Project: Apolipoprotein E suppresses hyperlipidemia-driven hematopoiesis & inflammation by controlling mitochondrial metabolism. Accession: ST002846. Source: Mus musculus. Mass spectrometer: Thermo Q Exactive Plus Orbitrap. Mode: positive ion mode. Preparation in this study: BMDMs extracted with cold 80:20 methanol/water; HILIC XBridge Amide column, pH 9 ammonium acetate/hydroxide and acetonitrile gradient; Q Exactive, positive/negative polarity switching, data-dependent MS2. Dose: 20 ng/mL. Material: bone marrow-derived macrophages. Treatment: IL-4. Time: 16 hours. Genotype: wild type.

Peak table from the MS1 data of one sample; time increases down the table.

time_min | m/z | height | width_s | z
4.20 | 195.135 | 7.0e4 | 17 | -
4.23 | 326.217 | 5.3e5 | 41 | -
4.23 | 370.243 | 4.1e5 | 39 | -
4.23 | 281.115 | 2.1e5 | 73 | -
4.23 | 100.076 | 1.9e5 | 64 | -
4.23 | 267.120 | 1.6e5 | 81 | -
4.23 | 331.222 | 1.3e5 | 61 | -
4.23 | 262.201 | 1.3e5 | 52 | -
4.23 | 316.196 | 1.1e5 | 49 | -
4.23 | 286.201 | 1.1e5 | 42 | -
4.23 | 328.232 | 9.6e4 | 49 | -
4.23 | 129.138 | 8.6e4 | 37 | -
4.23 | 339.156 | 8.6e4 | 54 | -
4.23 | 243.002 | 7.9e4 | 54 | -
4.23 | 311.125 | 7.9e4 | 47 | -
4.23 | 331.186 | 7.9e4 | 59 | -
4.26 | 189.052 | 1.6e6 | 35 | 1
4.26 | 74.096 | 7.6e5 | 61 | -
4.26 | 60.045 | 6.5e5 | 119 | -
4.26 | 283.175 | 5.8e5 | 29 | 1
4.26 | 184.003 | 5.6e5 | 44 | -
4.26 | 89.060 | 4.6e5 | 35 | -
4.26 | 273.181 | 4.2e5 | 54 | -
4.26 | 267.099 | 4.1e5 | 56 | -
4.26 | 340.259 | 3.0e5 | 39 | -
4.26 | 177.112 | 2.8e5 | 35 | -
4.26 | 278.105 | 2.1e5 | 49 | -
4.26 | 288.180 | 2.1e5 | 59 | -
4.26 | 116.107 | 1.9e5 | 56 | -
4.26 | 290.196 | 1.8e5 | 51 | -
4.26 | 293.115 | 1.7e5 | 54 | -
4.26 | 88.076 | 1.6e5 | 62 | -
4.26 | 70.065 | 1.5e5 | 113 | -
4.26 | 146.081 | 1.4e5 | 108 | -
4.26 | 117.113 | 1.4e5 | 35 | -
4.26 | 296.134 | 1.3e5 | 27 | -
4.26 | 300.216 | 1.2e5 | 40 | -
4.26 | 145.985 | 1.2e5 | 49 | -
4.26 | 273.253 | 1.2e5 | 27 | -
4.26 | 224.095 | 1.2e5 | 56 | -
4.26 | 60.064 | 1.1e5 | 49 | -
4.26 | 257.202 | 1.1e5 | 39 | -
4.26 | 123.050 | 1.0e5 | 22 | -
4.26 | 282.146 | 9.9e4 | 54 | -
4.26 | 608.384 | 9.8e4 | 29 | -
4.26 | 254.159 | 9.6e4 | 49 | -
4.26 | 90.091 | 9.6e4 | 68 | -
4.26 | 164.082 | 9.5e4 | 30 | -
4.26 | 288.087 | 8.6e4 | 25 | -
4.26 | 139.050 | 7.8e4 | 54 | -
4.26 | 134.081 | 7.5e4 | 108 | -
4.26 | 302.288 | 7.4e4 | 17 | -
4.26 | 269.174 | 7.1e4 | 46 | -
4.28 | 146.980 | 1.0e6 | 49 | -
4.28 | 133.086 | 7.0e5 | 35 | -
4.28 | 159.113 | 4.3e5 | 102 | -
4.28 | 200.145 | 3.7e5 | 40 | -
4.28 | 104.071 | 3.2e5 | 105 | -
4.28 | 125.071 | 2.4e5 | 40 | -
4.28 | 243.159 | 2.0e5 | 54 | -
4.28 | 195.132 | 1.9e5 | 30 | -
4.28 | 129.102 | 1.4e5 | 105 | -
4.28 | 327.201 | 1.3e5 | 37 | -
4.28 | 304.175 | 1.3e5 | 62 | -
4.28 | 124.052 | 1.0e5 | 29 | -
4.28 | 123.060 | 1.0e5 | 15 | -
4.28 | 222.149 | 9.9e4 | 61 | -
4.28 | 102.091 | 9.7e4 | 51 | -
4.28 | 304.211 | 9.2e4 | 49 | -
4.28 | 201.134 | 9.1e4 | 22 | -
4.28 | 199.149 | 9.0e4 | 51 | -
4.28 | 201.975 | 8.5e4 | 52 | -
4.28 | 294.173 | 8.1e4 | 58 | -
4.28 | 228.232 | 7.0e4 | 97 | -
4.28 | 179.128 | 6.9e4 | 40 | -
4.31 | 206.139 | 5.1e5 | 35 | -
4.31 | 170.129 | 3.3e5 | 66 | -
4.31 | 143.081 | 2.9e5 | 39 | -
4.31 | 158.154 | 2.2e5 | 74 | -
4.31 | 235.913 | 1.6e5 | 39 | -
4.31 | 190.957 | 1.1e5 | 35 | -
4.31 | 395.195 | 1.1e5 | 35 | -
4.31 | 269.078 | 1.0e5 | 47 | -
4.31 | 188.957 | 1.0e5 | 37 | -
4.31 | 223.169 | 9.6e4 | 61 | -
4.31 | 239.163 | 8.1e4 | 15 | -
4.31 | 317.170 | 7.6e4 | 30 | -
4.31 | 148.097 | 7.3e4 | 34 | -
4.31 | 299.196 | 7.0e4 | 12 | -
4.34 | 252.159 | 2.4e5 | 64 | -
4.34 | 233.915 | 1.6e5 | 41 | -
4.34 | 259.190 | 1.3e5 | 54 | -
4.34 | 196.154 | 1.1e5 | 42 | -
4.34 | 158.117 | 9.3e4 | 73 | -
4.34 | 226.032 | 7.5e4 | 20 | -
4.37 | 136.062 | 5.7e5 | 54 | -
4.37 | 190.144 | 1.7e5 | 110 | -
4.37 | 174.112 | 1.5e5 | 32 | -
4.37 | 151.090 | 7.1e4 | 25 | -
4.40 | 124.087 | 1.0e6 | 57 | 1
